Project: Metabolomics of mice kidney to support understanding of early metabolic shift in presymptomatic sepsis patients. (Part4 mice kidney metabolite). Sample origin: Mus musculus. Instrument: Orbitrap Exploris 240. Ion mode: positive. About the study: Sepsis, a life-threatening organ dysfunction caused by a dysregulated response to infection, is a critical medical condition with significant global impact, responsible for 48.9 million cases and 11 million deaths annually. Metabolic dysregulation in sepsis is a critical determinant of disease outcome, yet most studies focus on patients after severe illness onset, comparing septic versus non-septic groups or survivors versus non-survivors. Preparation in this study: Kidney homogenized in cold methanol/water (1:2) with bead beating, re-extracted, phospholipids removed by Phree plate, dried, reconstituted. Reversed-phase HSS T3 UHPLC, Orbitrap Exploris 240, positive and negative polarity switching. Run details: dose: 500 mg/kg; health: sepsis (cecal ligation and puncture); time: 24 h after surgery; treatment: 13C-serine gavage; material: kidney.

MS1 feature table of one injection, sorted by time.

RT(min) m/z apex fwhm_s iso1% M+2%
6.29 520.252 8.8e5 3 108 -
6.29 779.874 8.2e5 3 81 -
6.29 435.780 6.9e5 3 - -
6.29 502.324 6.8e5 4 - -
6.29 627.385 6.7e5 4 - -
6.29 711.440 5.5e5 3 - -
6.29 513.340 5.3e5 3 - -
6.29 591.337 4.5e5 4 - -
6.30 304.187 2.5e6 3 17 -
6.30 553.274 2.4e6 2 83 -
6.30 403.219 2.2e6 3 18 -
6.30 632.310 2.1e6 3 79 -
6.30 625.003 2.0e6 3 95 -
6.30 555.315 2.0e6 3 - -
6.30 293.150 2.0e6 3 - -
6.30 483.620 1.9e6 3 83 -
6.30 577.291 1.9e6 2 68 -
6.30 320.164 1.7e6 3 - -
6.30 438.714 1.6e6 3 - -
6.30 829.408 1.5e6 3 69 -
6.30 297.144 1.2e6 4 - -
6.30 451.267 1.1e6 3 - -
6.30 326.169 1.0e6 3 - -
6.30 507.912 9.8e5 3 59 -
6.30 570.804 8.9e5 3 - -
6.30 582.323 8.7e5 3 - -
6.30 381.211 8.3e5 5 - -
6.30 356.224 7.9e5 3 - -
6.30 548.634 7.6e5 3 79 -
6.30 683.366 7.5e5 3 - -
6.30 379.232 6.1e5 3 - -
6.30 215.139 5.7e5 2 - -
6.30 629.330 4.9e5 3 117 -
6.30 729.381 4.2e5 3 90 -
6.30 357.213 3.8e5 12 - -
6.30 717.887 3.8e5 6 - -
6.31 492.318 2.4e6 3 - -
6.31 527.355 2.4e6 4 26 -
6.31 481.941 2.2e6 3 119 -
6.31 332.182 1.8e6 3 - -
6.31 606.323 1.8e6 3 56 -
6.31 532.293 1.8e6 3 91 -
6.31 761.364 1.7e6 3 81 -
6.31 648.682 1.6e6 3 93 -
6.31 430.266 1.4e6 3 - -
6.31 370.743 1.2e6 3 - -
6.31 797.935 1.1e6 3 88 -
6.31 539.302 1.0e6 3 - -
6.31 641.311 9.8e5 3 84 -
6.31 386.756 9.5e5 2 - -
6.31 358.207 8.5e5 2 - -
6.31 777.333 8.4e5 3 77 -
6.31 354.164 6.5e5 3 - -
6.31 227.175 4.2e5 4 - -
6.31 383.190 3.8e5 3 - -
6.32 213.160 2.9e6 3 - -
6.32 532.371 2.6e6 2 - -
6.32 324.189 1.7e6 3 - -
6.32 780.942 1.5e6 3 80 -
6.32 722.407 1.4e6 3 83 -
6.32 554.312 1.4e6 3 69 -
6.32 441.788 1.3e6 4 50 -
6.32 743.456 1.3e6 3 127 -
6.32 610.347 1.2e6 3 62 -
6.32 688.364 7.6e5 3 - -
6.32 731.882 7.1e5 3 - -
6.32 444.318 7.0e5 6 - -
6.32 624.015 6.9e5 3 83 -
6.32 269.126 5.6e5 3 - -
6.32 505.620 5.2e5 3 - -
6.32 390.224 5.2e5 3 - -
6.33 700.839 2.2e6 3 74 -
6.33 878.815 2.1e6 3 164 -
6.33 381.729 1.9e6 3 - -
6.33 673.039 1.9e6 3 80 -
6.33 687.033 1.7e6 3 116 -
6.33 389.239 1.7e6 3 - -
6.33 497.297 1.7e6 3 - -
6.33 359.265 1.4e6 3 - -
6.33 264.181 1.3e6 3 - -
6.33 132.102 1.2e6 3 - -
6.33 330.143 1.1e6 3 - -
6.33 318.166 1.0e6 3 - -
6.33 606.790 1.0e6 3 49 -
6.33 546.966 9.6e5 3 89 -
6.33 538.324 8.5e5 3 - -
6.33 250.681 8.2e5 2 - -
6.33 642.315 8.1e5 3 - -
6.33 185.165 7.7e5 3 - -
6.33 626.387 7.6e5 3 - -
6.33 232.168 7.4e5 3 - -
6.33 472.350 6.2e5 3 - -
6.33 597.293 5.7e5 3 - -
6.33 104.070 5.2e5 3 - -
6.33 568.334 3.8e5 4 - -
6.34 295.165 2.6e6 3 - -
6.34 460.313 2.0e6 3 - -
6.34 443.883 1.6e6 3 - -
6.34 665.321 1.3e6 3 62 -
6.34 666.388 9.9e5 3 - -
